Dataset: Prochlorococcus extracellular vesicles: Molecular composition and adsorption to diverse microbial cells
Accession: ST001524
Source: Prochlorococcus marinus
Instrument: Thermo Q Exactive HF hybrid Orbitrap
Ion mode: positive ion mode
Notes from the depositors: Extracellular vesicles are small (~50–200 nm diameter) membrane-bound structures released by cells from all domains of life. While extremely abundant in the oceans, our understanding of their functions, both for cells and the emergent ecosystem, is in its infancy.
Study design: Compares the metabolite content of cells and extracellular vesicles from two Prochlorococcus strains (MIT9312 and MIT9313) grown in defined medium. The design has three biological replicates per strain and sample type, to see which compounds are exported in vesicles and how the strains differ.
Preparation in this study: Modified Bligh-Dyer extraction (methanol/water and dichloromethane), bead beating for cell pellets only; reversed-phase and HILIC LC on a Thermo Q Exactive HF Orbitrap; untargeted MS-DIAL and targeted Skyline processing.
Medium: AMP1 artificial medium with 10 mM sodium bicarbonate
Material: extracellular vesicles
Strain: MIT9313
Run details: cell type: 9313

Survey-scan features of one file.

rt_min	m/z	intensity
24.36	178.123	4.6e5
24.36	165.071	3.9e5
24.36	95.061	3.5e5
24.36	171.149	2.9e5
24.36	87.092	2.9e5
24.36	156.077	2.1e5
24.36	144.077	2.1e5
24.36	179.007	2.0e5
24.36	109.076	1.7e5
24.36	163.996	1.4e5
24.36	139.087	1.3e5
24.36	155.093	1.1e5
24.36	193.108	1.0e5
24.36	300.901	9.9e4
24.36	284.927	9.2e4
24.36	116.107	9.2e4
24.36	94.547	8.4e4
24.36	139.061	8.3e4
24.36	391.285	6.8e4
24.36	112.062	5.8e4
24.38	117.066	2.4e5
24.38	142.111	1.9e5
24.38	81.045	6.4e4
24.39	114.066	3.0e5
24.39	294.855	7.5e4
24.39	123.092	5.0e4
24.41	238.894	3.1e5
24.41	153.958	1.9e5
24.41	179.010	1.8e5
24.41	124.004	1.7e5
24.41	300.862	1.2e5
24.41	217.946	1.1e5
24.41	218.955	6.3e4
24.41	235.963	6.3e4
24.41	198.185	5.2e4
24.41	514.758	4.6e4
24.42	151.087	6.4e4
24.42	103.098	6.2e4
24.42	120.102	5.0e4
24.42	183.088	4.5e4
24.44	102.128	4.2e5
24.44	126.103	2.5e5
24.44	100.087	1.1e5
24.44	150.001	8.5e4
24.44	115.059	7.3e4
24.44	234.077	5.3e4
24.44	86.084	4.4e4
24.45	88.076	5.3e5
24.45	119.090	3.0e5
24.45	96.045	1.6e5
24.45	165.064	1.1e5
24.45	96.958	7.1e4
24.45	133.076	5.9e4
24.45	125.090	5.2e4
24.47	100.113	3.6e5
24.47	101.035	9.7e4
24.47	132.077	3.9e4
24.49	219.989	1.7e5
24.49	202.109	8.9e4
24.49	105.066	8.6e4
24.49	156.138	7.1e4
24.49	350.866	5.2e4
24.49	128.071	4.9e4
24.50	137.082	4.1e5
24.50	222.920	3.7e5
24.50	536.166	1.3e5
24.50	127.050	1.2e5
24.50	166.046	7.6e4
24.50	233.924	5.1e4
24.50	261.946	4.9e4
24.50	244.935	4.5e4
24.50	189.113	4.1e4
24.52	402.817	5.8e4
24.52	121.076	4.0e4
24.53	90.092	5.6e5
24.53	284.888	9.9e4
24.53	161.082	8.9e4
24.53	306.871	7.1e4
24.53	102.055	4.6e4
24.53	187.098	4.3e4
24.55	120.056	8.8e4
24.55	115.095	6.3e4
24.55	184.108	5.0e4
24.55	163.123	4.2e4
24.55	210.072	4.1e4
24.56	203.970	5.3e4
24.56	139.073	4.1e4
24.58	223.955	5.6e5
24.58	221.023	2.2e5
24.58	244.902	2.1e5
24.58	144.982	1.9e5
24.58	154.990	1.3e5
24.58	244.000	9.8e4
24.58	380.836	7.3e4
24.58	178.109	4.6e4
24.58	107.061	3.9e4
24.60	270.279	1.8e5
24.60	196.017	8.4e4
24.60	221.987	4.8e4
24.60	356.818	4.4e4
24.60	538.164	4.0e4
24.61	154.061	6.9e4
24.61	91.055	6.4e4
24.61	386.843	4.6e4
24.61	124.076	4.1e4
24.61	169.097	4.0e4
24.63	225.952	8.2e4
24.65	153.077	2.1e5
24.65	88.051	1.6e5
24.65	142.054	6.2e4
24.65	113.082	5.4e4
24.66	100.051	3.9e5
24.66	123.055	9.1e4
24.66	99.092	8.9e4
24.66	123.075	8.8e4
24.66	364.862	7.6e4
24.66	442.791	4.7e4
24.68	134.071	1.7e5
24.68	340.843	9.6e4
24.68	224.955	7.7e4
24.68	149.023	6.5e4
24.68	124.051	6.3e4
24.70	239.932	7.3e4
24.70	382.865	6.7e4
24.70	320.904	6.3e4
24.71	171.113	4.5e5
24.71	128.082	2.5e5
24.71	87.067	6.8e4
24.71	223.021	6.4e4
24.71	179.126	5.7e4
24.71	223.987	5.6e4
24.71	177.077	4.6e4
24.71	313.143	3.9e4
24.73	158.092	7.2e4
24.73	195.974	6.4e4
24.73	117.070	5.5e4
24.74	116.071	7.4e4
24.74	129.070	4.8e4
24.76	262.907	3.2e5
24.76	324.869	1.3e5
24.76	404.834	7.3e4
24.76	426.817	5.6e4
24.76	341.879	5.4e4
24.78	111.092	2.8e5
24.78	112.051	2.5e5
24.78	129.066	1.5e5
24.78	360.884	5.6e4
24.78	210.072	4.1e4
24.79	143.048	2.7e5
24.79	98.080	5.7e4
24.79	181.052	5.4e4
24.79	226.180	5.2e4
24.79	155.982	4.2e4
24.81	127.062	1.7e5
24.81	169.072	4.2e4
24.81	163.075	4.1e4
24.82	140.067	7.9e4
24.82	318.861	6.0e4
24.82	212.986	5.3e4
24.82	202.973	4.9e4
24.82	113.060	4.5e4
24.84	130.086	2.6e5
24.84	158.154	8.7e4
24.84	228.069	7.6e4
24.84	91.051	7.3e4
24.84	178.098	7.3e4
24.84	125.045	6.2e4
24.84	126.041	5.3e4
24.84	195.032	5.2e4
24.84	398.827	5.2e4
24.84	96.081	4.2e4
24.86	97.992	3.6e5
24.86	104.071	3.5e5
24.86	82.014	2.3e5
24.86	135.067	1.3e5
24.86	143.011	9.9e4
24.86	276.196	9.0e4
24.86	237.001	8.9e4
24.86	150.051	7.0e4
24.86	150.077	6.5e4
24.86	189.062	6.0e4
24.86	227.018	5.0e4
24.86	100.025	4.9e4
24.86	199.180	4.6e4
24.86	209.103	4.2e4
24.86	231.983	4.0e4
24.86	167.061	3.9e4
24.87	197.008	4.9e5
24.87	142.061	3.2e5
24.87	179.054	3.1e5
24.87	313.000	2.2e5
24.87	129.077	2.0e5
24.87	136.062	1.9e5
24.87	325.903	1.4e5
24.87	182.031	1.3e5
24.87	399.869	8.4e4
24.87	240.924	7.9e4
24.87	169.046	7.6e4
24.87	165.114	6.8e4
24.87	239.139	6.4e4
